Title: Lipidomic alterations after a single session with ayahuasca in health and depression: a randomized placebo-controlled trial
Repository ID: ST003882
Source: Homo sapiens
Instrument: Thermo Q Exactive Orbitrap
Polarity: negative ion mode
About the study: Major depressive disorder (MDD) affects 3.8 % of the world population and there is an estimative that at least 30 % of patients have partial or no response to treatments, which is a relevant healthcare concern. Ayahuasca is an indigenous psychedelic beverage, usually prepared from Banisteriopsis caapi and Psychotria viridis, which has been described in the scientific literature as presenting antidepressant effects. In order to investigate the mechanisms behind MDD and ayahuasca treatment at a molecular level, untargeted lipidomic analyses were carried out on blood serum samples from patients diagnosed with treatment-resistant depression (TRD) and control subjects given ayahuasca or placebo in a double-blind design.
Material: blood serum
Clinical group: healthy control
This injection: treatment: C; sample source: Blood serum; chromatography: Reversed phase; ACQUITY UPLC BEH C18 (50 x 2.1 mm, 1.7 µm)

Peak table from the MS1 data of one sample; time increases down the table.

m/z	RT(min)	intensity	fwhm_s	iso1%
223.7981	4.76	6.1e4	10	-
146.9598	4.77	1.1e5	5	-
313.1653	4.77	9.0e4	22	-
149.0607	4.77	8.1e4	145	-
614.9840	4.77	6.6e4	11	-
452.0726	4.77	6.4e4	7	-
141.0113	4.78	2.5e5	13	-
125.9001	4.78	1.2e5	12	-
217.1081	4.79	9.5e4	61	-
316.9250	4.79	8.7e4	35	-
193.0870	4.79	7.2e4	5	-
163.0765	4.79	6.3e4	7	-
361.1868	4.79	6.0e4	29	-
307.2643	4.81	1.3e5	7	-
146.9614	4.81	9.3e4	5	-
375.2025	4.81	6.8e4	24	-
227.0925	4.81	6.6e4	9	-
140.9720	4.82	1.3e5	25	-
127.0765	4.82	7.5e4	48	-
376.8911	4.82	6.1e4	14	-
249.1496	4.83	6.2e4	39	-
483.2627	4.83	6.1e4	13	-
122.0248	4.84	6.1e4	16	-
154.0145	4.84	6.0e4	29	-
141.0615	4.85	1.4e5	41	-
117.0558	4.85	8.4e4	33	-
428.9151	4.85	7.8e4	16	-
184.0979	4.85	7.6e4	31	-
188.9718	4.85	7.3e4	26	-
229.1078	4.85	7.2e4	45	-
179.0713	4.85	6.1e4	6	-
283.1916	4.85	6.1e4	8	-
182.0458	4.87	6.4e4	6	-
146.9723	4.88	1.1e5	5	-
275.0264	4.88	9.6e4	13	-
358.9457	4.88	6.5e4	8	-
403.1970	4.89	6.8e4	27	-
396.8764	4.90	6.6e4	6	-
270.2520	4.92	1.0e5	13	-
213.1135	4.92	8.5e4	20	-
216.9850	4.92	7.2e4	13	-
157.0355	4.92	6.7e4	11	-
343.1759	4.92	6.4e4	10	-
153.0920	4.92	6.0e4	10	-
474.8537	4.93	1.3e5	16	-
217.0200	4.93	7.4e4	14	-
303.1449	4.93	7.1e4	7	-
125.9002	4.94	1.1e5	11	-
141.0260	4.94	6.6e4	18	-
453.2890	4.94	6.5e4	10	-
211.9314	4.94	6.4e4	24	-
357.1918	4.95	9.2e4	88	-
147.0134	4.95	6.5e4	50	-
216.9887	4.97	1.1e5	16	-
146.9598	4.97	1.1e5	10	-
378.9851	4.97	7.1e4	4	-
141.0116	4.98	2.4e5	23	-
301.1657	4.98	7.6e4	24	-
356.9768	4.98	7.1e4	25	-
407.2652	4.98	7.0e4	19	-
136.0166	4.99	7.3e4	7	-
614.9844	4.99	7.0e4	18	-
359.2079	4.99	6.2e4	7	-
147.9630	5.00	1.6e5	121	-
146.9718	5.00	1.2e5	32	-
169.0169	5.00	7.0e4	23	-
369.3009	5.02	6.3e4	37	-
483.2631	5.03	6.6e4	7	-
389.0766	5.04	6.5e4	25	-
299.1863	5.04	6.0e4	18	-
182.0458	5.05	6.0e4	10	-
216.9159	5.06	1.0e5	17	-
197.9631	5.08	1.6e5	49	-
552.3304	5.08	8.6e4	7	-
345.1555	5.09	6.9e4	13	-
141.0118	5.10	2.4e5	14	-
864.5754	5.10	1.2e5	63	-
274.9620	5.10	9.8e4	115	-
141.0630	5.10	8.7e4	6	-
336.9520	5.10	7.5e4	32	-
299.1500	5.10	6.9e4	30	-
472.9166	5.10	6.2e4	8	-
788.5447	5.11	7.5e4	4	-
618.2983	5.13	8.0e4	24	-
111.0200	5.13	7.5e4	115	-
578.3459	5.14	1.2e5	6	-
453.2890	5.14	7.8e4	5	-
173.0454	5.14	7.4e4	24	-
142.9751	5.14	6.0e4	10	-
286.9508	5.15	8.6e4	9	-
225.1495	5.15	7.4e4	77	-
602.3466	5.16	2.1e5	8	40
182.9886	5.16	7.0e4	9	-
344.9990	5.18	7.3e4	14	-
169.1234	5.18	6.3e4	4	-
227.0924	5.18	6.3e4	19	-
139.0764	5.18	6.1e4	7	-
375.1847	5.19	3.5e5	7	25
375.2752	5.20	9.7e4	7	-
183.0329	5.20	7.8e4	17	-
865.5791	5.20	7.6e4	28	-
415.2335	5.20	7.4e4	72	-
301.0776	5.20	6.8e4	26	-
226.1450	5.20	6.2e4	9	-
176.9809	5.21	8.7e4	128	-
367.2435	5.21	8.2e4	5	-
365.2463	5.23	2.7e5	5	-
624.2360	5.23	1.0e5	22	-
171.0663	5.23	8.0e4	47	-
113.0245	5.23	6.3e4	9	-
470.2863	5.24	2.2e5	7	-
376.8914	5.24	6.8e4	4	-
218.9632	5.24	6.5e4	10	-
194.9280	5.25	9.3e4	117	-
550.8403	5.25	7.1e4	8	-
470.2605	5.26	9.1e4	80	-
111.0200	5.26	6.7e4	8	-
141.0113	5.27	2.6e5	13	-
465.2728	5.27	1.1e5	7	-
313.2386	5.27	7.1e4	30	-
315.1811	5.27	6.4e4	21	-
512.8385	5.27	6.1e4	23	-
125.9001	5.29	1.4e5	19	-
113.0609	5.29	9.0e4	49	-
291.0074	5.29	6.4e4	7	-
188.0105	5.30	6.7e4	9	-
418.9129	5.31	8.4e4	23	-
165.0408	5.31	8.2e4	36	-
788.5445	5.31	7.3e4	17	-
459.2603	5.31	6.3e4	14	-
194.9399	5.31	6.2e4	12	-
301.0774	5.31	6.1e4	11	-
141.0114	5.32	2.8e5	19	-
375.1848	5.32	1.9e5	7	-
139.0230	5.32	6.5e4	22	-
229.1443	5.34	8.5e4	80	-
285.2709	5.34	7.7e4	30	-
146.9720	5.35	9.9e4	7	-
361.0120	5.35	9.0e4	28	-
334.9927	5.35	6.4e4	7	-
216.9856	5.35	6.0e4	18	-
241.1445	5.36	1.2e5	50	-
316.9251	5.36	6.3e4	5	-
305.1607	5.37	6.2e4	7	-
297.2799	5.37	6.2e4	33	-
145.0869	5.39	8.7e4	124	-
352.9487	5.39	6.2e4	4	-
134.8650	5.40	2.0e5	39	-
252.9787	5.40	1.6e5	17	-
387.0262	5.40	1.3e5	16	-
234.9287	5.40	8.0e4	27	-
256.9582	5.40	6.3e4	10	-
232.0614	5.40	6.3e4	9	-
375.2935	5.41	9.0e4	64	-
131.0614	5.41	8.2e4	7	-
225.1495	5.41	6.5e4	3	-
280.9740	5.42	2.6e5	24	-
115.9207	5.42	2.4e5	11	-
329.1606	5.42	1.0e5	24	-
361.1867	5.42	8.1e4	23	-
132.8678	5.44	3.2e5	43	-
471.2814	5.44	1.8e5	8	-
389.4955	5.44	1.7e5	5	-
141.0618	5.44	1.3e5	13	-
372.2756	5.44	8.9e4	5	-
319.0335	5.44	7.8e4	7	-
259.1188	5.44	7.8e4	70	-
283.1553	5.44	7.1e4	8	-
209.0672	5.44	7.0e4	13	-
123.0564	5.44	6.7e4	18	-
275.1502	5.44	6.2e4	7	-
158.9754	5.45	3.7e5	7	-
618.2989	5.45	2.4e5	6	47
591.2800	5.45	2.2e5	5	42
513.3026	5.45	1.7e5	8	-
392.2657	5.45	1.6e5	4	32
496.3133	5.45	1.5e5	6	-
389.0787	5.45	1.1e5	7	-
331.1762	5.45	1.1e5	18	-
510.3287	5.45	1.0e5	3	-
136.8631	5.45	9.9e4	23	-
300.2626	5.45	9.2e4	20	-
169.1234	5.45	8.9e4	12	-
327.2540	5.45	8.8e4	28	-
231.0874	5.45	8.8e4	10	-
285.1346	5.45	8.5e4	24	-
197.0203	5.45	8.2e4	37	-
345.1555	5.45	7.9e4	29	-
131.0349	5.45	7.4e4	7	-
313.2385	5.45	7.3e4	33	-
387.2025	5.45	7.0e4	61	-
452.0727	5.45	6.7e4	7	-
282.9713	5.46	1.3e5	13	-
616.3259	5.46	1.2e5	8	-
547.3113	5.46	1.2e5	20	-
259.1552	5.46	9.0e4	73	-
343.1761	5.46	8.2e4	40	-
431.2285	5.46	7.9e4	83	-
391.3155	5.46	7.8e4	35	-
139.0070	5.46	7.5e4	53	-
